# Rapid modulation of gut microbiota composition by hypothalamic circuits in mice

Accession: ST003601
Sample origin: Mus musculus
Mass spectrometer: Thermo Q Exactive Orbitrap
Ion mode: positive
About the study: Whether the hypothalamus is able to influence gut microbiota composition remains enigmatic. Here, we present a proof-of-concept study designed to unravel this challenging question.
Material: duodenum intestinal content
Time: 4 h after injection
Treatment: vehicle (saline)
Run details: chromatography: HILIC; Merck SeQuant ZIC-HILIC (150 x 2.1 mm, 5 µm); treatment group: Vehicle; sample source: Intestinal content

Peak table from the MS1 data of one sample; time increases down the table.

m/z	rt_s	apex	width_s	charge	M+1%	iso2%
759.5714	873	7.4e4	54	-	-	-
487.3236	873	6.5e4	38	-	-	-
482.3085	873	4.8e4	29	-	-	-
93.0651	873	4.7e4	22	-	-	-
348.3106	873	3.7e4	39	-	-	-
184.0650	876	1.5e6	19	-	-	-
124.9998	876	6.6e5	19	-	-	-
184.0845	876	5.4e5	16	-	-	-
184.1410	876	3.6e5	19	-	-	-
184.0601	876	3.2e5	19	-	-	-
469.6635	876	2.1e5	13	-	-	-
166.0263	876	2.1e5	19	-	-	-
180.0866	876	1.0e5	22	-	-	-
485.6322	876	9.1e4	13	-	-	-
71.0726	876	6.8e4	13	-	-	-
397.1897	876	6.5e4	13	-	-	-
202.1549	876	5.6e4	298	-	-	-
116.0670	876	5.5e4	45	-	-	-
183.0846	876	5.1e4	48	-	-	-
406.2947	876	4.8e4	90	-	-	-
388.3052	876	4.1e4	64	-	-	-
95.0240	876	3.8e4	93	-	-	-
95.0563	876	3.5e4	71	-	-	-
297.1319	879	1.3e6	19	1	10	-
389.1210	879	8.1e5	22	1	12	-
185.0708	879	7.6e5	19	-	-	-
222.0291	879	6.7e5	19	-	-	-
98.9836	879	2.3e5	19	-	-	-
572.1876	879	2.2e5	16	-	-	-
561.1970	879	1.4e5	13	-	-	-
430.3019	879	1.0e5	13	-	-	-
91.7833	879	9.8e4	16	-	-	-
80.9729	879	8.9e4	13	-	-	-
297.5881	879	8.4e4	16	-	-	-
550.7061	879	7.5e4	13	-	-	-
140.0107	879	6.9e4	16	-	-	-
770.8470	879	6.7e4	16	-	-	-
231.5462	879	5.7e4	19	-	-	-
426.3213	879	3.8e4	29	-	-	-
85.0761	879	3.7e4	35	-	-	-
184.0803	883	7.4e5	22	-	-	-
278.1603	883	3.9e5	13	-	-	-
394.0987	883	1.4e5	16	-	-	-
555.3135	883	1.3e5	13	-	-	-
442.2760	883	8.9e4	13	-	-	-
377.2212	883	8.0e4	22	-	-	-
528.2777	883	8.0e4	16	-	-	-
425.3368	883	6.4e4	253	-	-	-
109.0717	883	5.9e4	147	-	-	-
480.6543	883	5.9e4	16	-	-	-
123.0917	883	5.5e4	71	-	-	-
179.1178	883	4.8e4	32	-	-	-
85.0607	883	4.4e4	29	-	-	-
162.0583	883	4.3e4	96	-	-	-
252.1440	883	4.2e4	54	-	-	-
186.0869	883	3.8e4	32	-	-	-
199.1078	883	3.7e4	29	-	-	-
428.2863	886	2.7e5	16	-	-	-
214.6469	886	1.5e5	16	-	-	-
325.0242	886	4.2e4	22	-	-	-
787.6022	886	3.9e4	32	-	-	-
269.1606	889	9.0e5	13	1	13	-
408.2126	889	9.6e4	13	-	-	-
458.2966	889	8.6e4	19	-	-	-
110.0590	889	6.7e4	80	-	-	-
256.1654	889	5.0e4	13	-	-	-
79.9898	892	8.4e5	71	-	-	-
136.0482	892	6.3e5	19	-	-	-
79.0291	892	5.7e5	45	-	-	-
67.0418	892	4.8e5	67	-	-	-
114.0333	892	3.4e5	45	-	-	-
198.1236	892	2.2e5	13	-	-	-
83.0402	892	2.0e5	42	-	-	-
440.2192	892	1.8e5	13	-	-	-
385.2556	892	1.5e5	45	-	-	-
402.2706	892	1.1e5	29	-	-	-
505.2532	892	1.0e5	19	-	-	-
74.0713	892	9.6e4	32	-	-	-
453.2451	892	7.2e4	19	-	-	-
116.0663	892	6.4e4	257	-	-	-
228.1222	892	6.0e4	19	-	-	-
81.0252	892	5.9e4	93	-	-	-
131.1203	892	5.1e4	89	-	-	-
274.0422	892	5.0e4	26	-	-	-
110.0715	892	4.6e4	42	-	-	-
99.0424	892	3.9e4	125	-	-	-
74.0965	895	1.7e6	122	-	-	-
331.2336	895	1.2e6	13	1	19	-
374.2395	895	1.0e6	16	-	-	-
356.1925	895	5.6e5	13	-	-	-
359.2397	895	4.5e5	19	1	17	-
300.6821	895	2.5e5	10	-	-	-
388.2545	895	1.8e5	19	-	-	-
432.2809	895	1.3e5	22	-	-	-
130.1226	895	9.3e4	317	-	-	-
423.2345	895	7.5e4	13	-	-	-
460.2329	895	7.5e4	19	-	-	-
786.5987	895	6.9e4	125	-	-	-
97.0760	895	5.3e4	218	-	-	-
185.0919	895	4.5e4	51	-	-	-
267.1714	895	3.7e4	29	-	-	-
152.0585	895	3.6e4	29	-	-	-
365.2180	899	7.6e5	13	-	-	-
395.2285	899	7.2e5	13	-	-	-
634.3225	899	4.5e5	13	1	32	-
457.2402	899	3.7e5	13	-	-	-
160.0968	899	2.8e5	141	-	-	-
317.6647	899	1.3e5	16	-	-	-
304.6790	899	1.3e5	13	-	-	-
377.2987	899	8.3e4	144	-	-	-
557.3051	899	6.1e4	22	-	-	-
487.0883	899	5.6e4	32	-	-	-
115.0502	899	5.4e4	218	-	-	-
228.1170	899	5.0e4	22	-	-	-
183.1129	899	3.5e4	32	-	-	-
83.0582	902	3.8e5	38	-	-	-
157.0608	902	3.6e5	32	-	-	-
304.0225	902	2.7e5	26	-	-	-
271.0743	902	5.5e4	26	-	-	-
219.1339	902	4.2e4	51	-	-	-
262.0504	905	5.6e5	16	-	-	-
133.0277	905	2.2e5	13	-	-	-
169.0607	905	1.7e5	83	-	-	-
345.2241	905	1.5e5	26	-	-	-
252.9768	905	1.3e5	13	-	-	-
137.9832	905	1.2e5	19	-	-	-
322.2122	908	2.8e5	26	-	-	-
197.1033	908	2.2e5	16	-	-	-
186.1362	908	1.4e5	16	-	-	-
75.0571	908	1.0e5	13	-	-	-
98.0601	908	8.5e4	202	-	-	-
435.2390	908	7.6e4	13	-	-	-
190.1073	908	7.1e4	67	-	-	-
205.1547	908	6.9e4	13	-	-	-
176.1281	908	6.6e4	118	-	-	-
371.2649	908	6.4e4	13	-	-	-
121.0761	908	4.7e4	35	-	-	-
170.0811	908	4.6e4	45	-	-	-
234.9468	908	4.6e4	29	-	-	-
93.0651	908	4.3e4	26	-	-	-
174.1125	908	3.7e4	32	-	-	-
144.1384	908	3.4e4	109	-	-	-
294.1810	911	1.1e6	13	1	17	-
227.1137	911	5.6e5	29	-	-	-
317.2180	911	4.4e5	13	-	-	-
389.2501	911	2.2e5	13	-	-	-
389.2371	911	1.4e5	16	-	-	-
171.0764	911	7.7e4	96	-	-	-
556.8027	911	5.9e4	13	-	-	-
308.0909	911	4.4e4	38	-	-	-
345.2492	915	4.6e5	13	-	-	-
361.1978	915	3.6e5	13	-	-	-
142.9385	915	1.9e5	29	-	-	-
357.2493	915	1.7e5	42	-	-	-
600.3714	915	1.1e5	13	-	-	-
173.1284	915	7.9e4	32	-	-	-
472.2881	915	7.3e4	29	-	-	-
326.0042	915	6.4e4	22	-	-	-
212.1392	915	4.8e4	19	-	-	-
95.0635	915	4.4e4	38	-	-	-
127.0614	915	4.0e4	32	-	-	-
156.1132	915	3.5e4	19	-	-	-
62.0603	918	1.1e6	211	-	-	-
114.0625	918	7.6e5	48	-	-	-
114.0988	918	2.9e5	48	-	-	-
397.2189	918	1.6e5	16	-	-	-
139.0947	918	4.7e4	70	-	-	-
135.0916	918	3.5e4	19	-	-	-
114.0624	921	8.1e5	45	-	-	-
326.1818	921	4.8e5	16	-	-	-
359.2397	921	4.0e5	19	1	15	-
188.1393	921	2.8e5	16	-	-	-
83.0810	921	1.9e5	99	-	-	-
220.1078	921	8.8e4	19	-	-	-
183.9651	921	7.3e4	32	-	-	-
402.2453	921	7.2e4	26	-	-	-
409.3136	921	5.2e4	227	-	-	-
291.0326	921	4.8e4	29	-	-	-
428.2606	921	4.6e4	13	-	-	-
95.0565	921	4.5e4	22	-	-	-
139.9879	921	4.0e4	58	-	-	-
331.2336	924	7.6e5	22	-	-	-
184.1080	924	2.3e5	16	-	-	-
189.1345	924	2.0e5	10	-	-	-
114.0462	924	4.2e4	35	-	-	-
172.1524	924	4.1e4	26	-	-	-
123.0553	927	1.1e6	74	-	-	-
375.2345	927	2.2e5	22	-	-	-
416.2615	927	1.6e5	13	-	-	-
114.0911	927	1.4e5	106	-	-	-
432.2271	927	8.7e4	16	-	-	-
166.1219	927	6.4e4	67	-	-	-
200.1029	927	5.7e4	103	-	-	-
137.0458	930	1.4e6	26	-	-	-
162.1124	930	1.4e6	13	-	-	-
317.2181	930	9.0e5	13	-	-	-
361.2442	930	6.1e5	16	1	15	-
347.2286	930	5.1e5	16	-	-	-
126.0219	930	3.4e5	10	-	-	-
389.2499	930	3.1e5	16	-	-	-
